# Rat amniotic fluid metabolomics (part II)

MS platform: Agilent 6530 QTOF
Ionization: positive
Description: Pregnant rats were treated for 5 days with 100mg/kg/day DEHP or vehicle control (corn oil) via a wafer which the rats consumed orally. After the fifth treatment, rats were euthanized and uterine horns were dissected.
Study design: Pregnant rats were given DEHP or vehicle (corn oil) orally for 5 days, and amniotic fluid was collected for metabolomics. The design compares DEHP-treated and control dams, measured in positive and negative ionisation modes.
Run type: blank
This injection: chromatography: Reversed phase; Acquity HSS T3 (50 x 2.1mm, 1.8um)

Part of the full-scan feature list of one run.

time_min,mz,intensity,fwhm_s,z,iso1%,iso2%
15.78,367.075,8.0e3,5,1,31,74
15.78,357.067,7.2e3,6,1,26,-
15.78,176.055,3.7e3,6,2,34,-
15.78,250.076,2.4e4,4,2,30,-
15.78,253.085,2.2e4,5,1,16,-
15.78,351.103,1.8e4,5,1,22,-
15.78,185.096,1.6e4,6,1,16,-
15.78,230.094,1.6e4,7,-,-,-
15.78,729.237,1.1e4,4,1,49,-
15.78,275.066,9.7e3,4,-,-,-
15.78,342.102,8.3e3,6,-,-,-
15.78,135.531,5.0e3,5,-,-,-
15.78,505.162,4.4e3,4,1,22,12
15.79,269.052,6.6e3,6,-,-,-
15.83,340.248,5.2e3,5,-,-,-
15.85,266.173,2.6e4,5,1,16,4
15.85,244.191,1.3e4,5,-,-,-
15.85,226.180,9.6e3,5,-,-,-
15.87,224.098,6.2e3,4,-,-,-
15.88,271.088,6.2e3,6,1,22,-
15.88,97.974,4.6e3,3,-,-,-
15.89,245.115,1.1e4,6,-,-,-
15.89,223.134,6.2e3,3,-,-,-
15.95,182.985,1.0e4,677,-,-,-
15.98,247.131,4.7e3,7,1,17,-
16.00,491.190,3.8e3,11,1,37,-
16.03,274.184,6.3e3,5,-,-,-
16.09,186.986,3.6e3,3,-,-,-
16.11,121.100,8.0e3,5,-,-,-
16.12,167.106,5.3e3,6,-,-,-
16.13,246.081,9.8e3,5,1,17,-
16.13,292.087,3.5e3,6,-,-,-
16.16,228.196,1.9e4,6,1,14,-
16.26,777.693,1.6e4,5,1,17,3
16.35,140.991,3.6e3,13,-,-,-
16.36,275.126,5.1e3,5,-,-,-
16.36,273.103,4.3e3,4,1,19,-
16.37,330.264,9.6e3,8,1,23,5
16.40,121.100,6.9e3,4,1,11,-
16.40,167.105,5.4e3,6,1,15,-
16.42,246.081,5.7e3,5,-,-,-
16.45,429.240,1.9e4,5,1,29,7
16.48,387.181,1.3e4,5,1,25,6
16.48,404.207,7.1e3,4,1,27,-
16.48,425.137,5.4e3,5,1,22,-
16.49,213.069,4.2e3,5,-,-,-
16.49,418.220,3.9e3,5,-,-,-
16.50,355.174,6.1e3,5,1,21,-
16.53,289.177,3.9e3,6,1,26,-
16.54,299.141,4.9e3,8,1,23,-
16.56,253.144,8.0e3,5,-,-,-
16.56,213.150,3.9e3,5,-,-,-
16.57,229.074,3.8e3,4,-,-,-
16.58,224.096,1.2e4,5,-,-,-
16.58,271.089,7.0e3,3,-,-,-
16.61,342.264,9.5e3,5,1,27,-
16.61,194.118,5.1e3,105,-,-,-
16.62,265.142,1.1e4,4,1,15,-
16.63,225.148,4.7e3,6,-,-,-
16.66,123.004,5.6e3,546,-,-,-
16.70,340.154,4.2e3,5,-,-,-
16.71,343.153,4.2e3,5,1,24,-
16.73,366.263,4.1e3,5,-,-,-
16.78,342.264,2.4e4,5,1,20,5
16.84,324.144,3.9e3,5,-,-,-
16.91,245.151,4.1e3,5,-,-,-
16.93,342.265,1.3e4,7,1,25,-
16.96,97.970,5.7e3,493,-,-,-
16.99,186.987,4.4e3,59,1,16,-
17.03,274.274,1.6e4,5,1,19,-
17.04,273.111,1.1e4,5,1,17,-
17.09,342.264,1.0e4,6,1,23,-
17.10,276.200,6.2e3,5,-,-,-
17.12,249.113,6.1e3,6,1,14,-
17.24,415.154,4.6e3,12,-,-,-
17.24,491.189,1.2e4,11,1,32,12
17.24,482.189,5.8e3,12,1,25,-
17.27,585.271,4.5e3,5,1,47,12
17.29,271.169,3.9e3,5,-,-,-
17.30,300.200,1.6e4,6,1,24,10
17.30,342.265,1.2e4,5,1,23,8
17.31,230.248,7.5e3,5,1,17,-
17.31,195.584,6.4e3,5,2,23,-
17.32,311.189,2.0e4,5,1,20,-
17.37,149.059,3.7e3,12,-,-,-
17.38,195.103,9.5e3,6,-,-,-
17.39,158.052,3.9e3,7,-,-,-
17.43,519.222,3.7e3,11,1,29,-
17.44,283.242,4.2e3,12,1,29,-
17.44,153.573,6.1e3,5,2,22,-
17.44,249.149,5.4e3,5,-,-,-
17.45,290.270,1.3e4,5,1,17,-
17.46,386.291,3.6e3,6,1,31,-
17.55,353.231,4.1e3,5,1,23,-
17.56,172.170,1.9e4,5,1,14,-
17.59,235.139,3.7e3,3,-,-,-
17.59,180.560,6.2e3,5,-,-,-
17.60,263.129,1.6e4,5,1,18,-
17.60,319.087,7.9e3,5,-,-,-
17.60,360.113,7.9e3,5,-,-,-
17.60,83.086,5.6e3,5,-,-,-
17.64,458.217,1.1e4,5,1,30,-
17.64,140.994,4.4e3,32,-,-,-
17.64,436.236,1.0e4,5,1,33,8
17.64,237.595,4.9e3,4,-,-,-
17.67,344.280,7.5e3,5,1,24,-
17.68,295.192,8.5e3,6,-,-,-
17.69,317.175,5.3e3,5,-,-,-
17.69,273.186,4.5e3,4,-,-,-
17.69,289.143,7.5e3,4,1,18,-
17.69,279.102,5.6e3,4,1,23,-
17.70,430.318,5.0e3,5,1,31,-
17.71,230.248,6.7e3,6,1,16,-
17.71,430.314,4.6e3,6,1,33,-
17.71,353.231,4.5e3,5,1,20,25
17.74,279.159,4.0e3,4,-,-,-
17.75,279.155,3.9e3,5,-,-,-
17.79,432.312,2.0e4,5,1,29,5
17.79,414.301,1.3e4,5,1,35,7
17.79,488.270,1.1e4,5,1,34,11
17.79,472.304,1.1e4,5,1,28,-
17.83,285.137,6.3e3,5,-,-,-
17.89,277.145,4.5e3,4,1,25,-
17.89,237.150,4.0e3,6,-,-,-
17.89,519.329,7.5e3,5,1,35,-
17.89,186.986,5.1e3,80,-,-,-
17.90,409.258,4.3e3,6,1,25,-
17.91,356.280,2.6e4,5,1,23,-
17.93,245.119,6.0e3,3,-,-,-
17.95,140.993,4.3e3,8,-,-,-
17.99,301.134,4.2e3,4,1,22,-
18.03,392.279,3.7e3,5,1,35,-
18.04,257.116,4.0e3,6,1,20,-
18.06,316.095,2.6e4,5,1,22,-
18.11,409.235,5.7e3,5,1,35,13
18.12,387.253,6.3e3,5,1,32,-
18.15,279.159,3.8e3,5,-,-,-
18.17,239.162,2.2e4,5,1,16,-
18.17,111.118,3.8e3,6,-,-,-
18.18,288.160,6.3e3,5,-,-,-
18.18,310.143,4.9e3,6,-,-,-
18.18,172.112,4.8e3,5,-,-,-
18.19,315.124,9.4e3,4,1,26,-
18.19,177.040,6.0e3,5,-,-,-
18.19,225.147,3.5e3,9,-,-,-
18.19,197.552,1.3e4,4,2,23,-
18.19,651.220,6.6e3,4,1,45,-
18.19,399.075,5.9e3,5,1,26,-
18.21,368.280,6.6e3,6,-,-,-
18.24,275.163,4.2e3,5,-,-,-
18.26,563.246,5.5e3,7,1,40,13
18.26,579.211,5.0e3,5,1,37,-
18.27,347.222,8.0e3,6,1,24,-
18.29,250.113,4.0e3,8,-,-,-
18.29,140.993,4.6e3,26,-,-,-
18.36,195.137,1.3e4,5,1,14,-
18.37,233.086,8.2e3,5,1,18,-
18.37,273.111,7.6e3,5,-,-,-
18.37,274.113,4.8e3,5,-,-,-
18.37,137.560,3.5e3,4,-,-,-
18.38,117.046,5.1e3,5,-,-,-
18.39,238.112,1.6e4,5,1,16,-
18.39,285.104,7.9e3,5,-,-,-
18.39,243.093,5.1e3,5,-,-,-
18.39,197.086,4.2e3,6,-,-,-
18.39,284.118,3.7e3,5,-,-,-
18.40,211.135,4.3e3,5,-,-,-
18.42,299.140,5.0e3,7,1,21,-
18.43,285.187,4.2e3,4,-,-,-
18.45,437.194,4.7e3,4,1,34,-
18.50,306.111,6.3e3,5,1,30,-
18.50,284.129,3.6e3,5,-,-,-
18.54,456.333,1.3e4,4,1,29,6
18.54,357.021,6.6e3,5,1,21,38
18.54,142.972,4.7e3,5,-,-,-
18.55,113.964,4.9e3,508,-,-,-
18.56,407.243,4.6e3,6,1,28,-
18.60,250.112,5.3e3,6,-,-,-
18.62,142.969,5.4e3,40,-,-,-
18.63,140.993,5.0e3,26,-,-,-
18.64,195.136,3.7e3,3,-,-,-
18.64,143.994,8.0e3,168,-,-,-
18.67,281.175,6.9e3,5,1,18,-
18.67,388.305,5.4e3,5,-,-,-
18.69,583.756,1.3e4,4,1,14,-
18.69,645.291,1.1e4,5,1,46,17
18.69,613.267,7.7e3,5,1,43,15
18.69,582.247,6.2e3,4,-,-,-
18.69,631.275,5.1e3,5,1,38,-
18.69,523.288,4.3e3,6,1,36,-
18.69,605.240,4.1e3,5,1,45,-
18.71,296.220,1.1e4,7,-,-,-
18.71,264.144,4.5e3,5,2,29,-
18.71,581.239,4.0e3,5,-,-,-
18.72,448.306,1.4e4,5,1,29,7
18.72,470.288,5.9e3,5,1,41,-
18.73,288.113,2.3e4,4,2,28,-
18.73,209.117,2.1e4,5,1,17,-
18.73,353.092,2.1e4,5,-,-,-
18.73,195.074,1.9e4,5,2,22,-
